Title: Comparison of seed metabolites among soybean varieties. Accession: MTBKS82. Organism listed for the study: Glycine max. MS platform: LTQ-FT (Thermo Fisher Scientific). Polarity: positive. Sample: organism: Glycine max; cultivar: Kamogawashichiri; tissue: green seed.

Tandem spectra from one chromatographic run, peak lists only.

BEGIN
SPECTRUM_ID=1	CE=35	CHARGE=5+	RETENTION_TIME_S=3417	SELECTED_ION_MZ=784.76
|Peak|Mass|Height|
|:-:|:-:|:-:|
|1|956.17|999|
|2|955.40|26|
|3|953.04|28|
|4|952.26|48|
|5|951.42|41|
|6|948.91|25|
|7|944.83|29|
|8|944.01|146|
|9|938.40|48|
|10|932.07|21|
|11|919.27|81|
|12|912.44|23|
|13|765.57|38|
|14|764.81|61|
END

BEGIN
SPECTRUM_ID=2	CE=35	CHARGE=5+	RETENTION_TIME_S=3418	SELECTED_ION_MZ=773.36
|Peak|Mass|Height|
|:-:|:-:|:-:|
|1|943.06|35|
|2|941.88|999|
|3|941.15|47|
|4|938.14|63|
|5|937.36|36|
|6|934.76|65|
|7|930.47|63|
|8|929.65|132|
|9|924.80|23|
|10|924.09|43|
|11|916.77|28|
|12|905.37|27|
|13|904.76|26|
|14|753.52|111|
|15|730.86|21|
END

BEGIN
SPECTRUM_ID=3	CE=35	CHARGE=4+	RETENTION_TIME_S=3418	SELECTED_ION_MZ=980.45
|Peak|Mass|Height|
|:-:|:-:|:-:|
|1|1274.75|320|
|2|1274.10|478|
|3|1268.78|222|
|4|1264.73|155|
|5|1258.97|175|
|6|1224.98|197|
|7|1217.00|652|
|8|1216.09|999|
|9|1210.75|140|
|10|1206.82|355|
|11|1201.13|265|
|12|1154.04|353|
|13|962.16|183|
|14|957.79|185|
|15|956.80|333|
|16|955.70|377|
|17|951.68|181|
|18|934.63|294|
|19|933.97|305|
|20|931.07|164|
|21|929.64|244|
|22|927.46|150|
END

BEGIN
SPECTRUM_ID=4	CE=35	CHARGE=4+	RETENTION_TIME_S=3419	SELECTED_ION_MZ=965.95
|Peak|Mass|Height|
|:-:|:-:|:-:|
|1|1255.76|671|
|2|1254.79|994|
|3|1249.93|329|
|4|1217.27|357|
|5|1216.38|928|
|6|1215.62|711|
|7|1206.99|999|
|8|1200.94|261|
|9|1193.93|268|
|10|1183.12|354|
|11|1174.06|314|
|12|1153.92|347|
|13|1144.16|267|
|14|951.11|565|
|15|941.76|814|
|16|941.08|441|
|17|934.82|253|
|18|920.52|458|
|19|919.70|784|
|20|908.95|291|
|21|905.40|280|
|22|895.23|240|
END

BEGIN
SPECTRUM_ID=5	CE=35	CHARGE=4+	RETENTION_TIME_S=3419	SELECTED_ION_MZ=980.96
|Peak|Mass|Height|
|:-:|:-:|:-:|
|1|1274.68|781|
|2|1273.73|371|
|3|1268.27|238|
|4|1265.25|159|
|5|1258.60|229|
|6|1217.36|213|
|7|1216.53|999|
|8|1215.81|535|
|9|1211.71|182|
|10|1206.60|396|
|11|1154.90|176|
|12|1153.88|189|
|13|962.32|196|
|14|957.70|163|
|15|956.83|306|
|16|955.99|500|
|17|951.76|251|
|18|950.77|177|
|19|934.54|705|
|20|933.88|334|
|21|930.08|185|
|22|927.34|249|
END

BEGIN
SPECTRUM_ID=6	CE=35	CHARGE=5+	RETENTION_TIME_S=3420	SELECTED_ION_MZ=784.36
|Peak|Mass|Height|
|:-:|:-:|:-:|
|1|956.92|145|
|2|956.07|999|
|3|955.40|112|
|4|953.04|20|
|5|952.27|116|
|6|951.09|33|
|7|948.89|60|
|8|944.99|44|
|9|944.02|220|
|10|937.78|53|
|11|919.91|22|
|12|919.06|68|
|13|905.55|36|
|14|765.22|77|
|15|764.51|53|
END

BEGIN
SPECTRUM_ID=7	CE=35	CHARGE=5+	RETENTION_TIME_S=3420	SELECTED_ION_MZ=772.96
|Peak|Mass|Height|
|:-:|:-:|:-:|
|1|941.97|999|
|2|941.23|64|
|3|938.35|62|
|4|934.87|51|
|5|930.27|108|
|6|929.52|126|
|7|923.79|29|
|8|905.39|45|
|9|754.09|34|
|10|753.46|47|
END

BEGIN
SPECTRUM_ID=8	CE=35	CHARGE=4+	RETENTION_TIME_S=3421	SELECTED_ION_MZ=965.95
|Peak|Mass|Height|
|:-:|:-:|:-:|
|1|1255.86|275|
|2|1255.09|480|
|3|1249.13|154|
|4|1216.89|507|
|5|1215.97|786|
|6|1207.25|220|
|7|1206.45|292|
|8|1202.29|148|
|9|1201.55|149|
|10|1200.80|141|
|11|1182.97|239|
|12|1154.23|268|
|13|951.36|185|
|14|950.74|273|
|15|943.96|146|
|16|942.51|164|
|17|941.57|574|
|18|934.96|174|
|19|920.68|139|
|20|919.87|999|
|21|913.30|150|
|22|894.80|186|
END

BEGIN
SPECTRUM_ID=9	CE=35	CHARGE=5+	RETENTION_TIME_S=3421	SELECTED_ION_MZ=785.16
|Peak|Mass|Height|
|:-:|:-:|:-:|
|1|956.17|999|
|2|955.33|59|
|3|953.17|33|
|4|952.22|58|
|5|951.33|29|
|6|949.48|24|
|7|948.82|32|
|8|945.05|44|
|9|943.97|180|
|10|919.08|36|
|11|765.59|44|
|12|764.70|41|
END

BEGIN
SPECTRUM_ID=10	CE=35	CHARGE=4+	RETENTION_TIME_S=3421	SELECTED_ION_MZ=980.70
|Peak|Mass|Height|
|:-:|:-:|:-:|
|1|1274.93|602|
|2|1274.07|824|
|3|1268.55|333|
|4|1264.90|258|
|5|1217.19|497|
|6|1216.45|999|
|7|1215.64|794|
|8|1210.16|315|
|9|1207.55|468|
|10|1206.84|302|
|11|1206.23|200|
|12|1200.85|208|
|13|1154.73|252|
|14|1153.87|297|
|15|957.21|470|
|16|956.03|775|
|17|951.98|346|
|18|951.15|204|
|19|948.55|230|
|20|934.61|640|
|21|933.88|562|
|22|929.61|214|
END
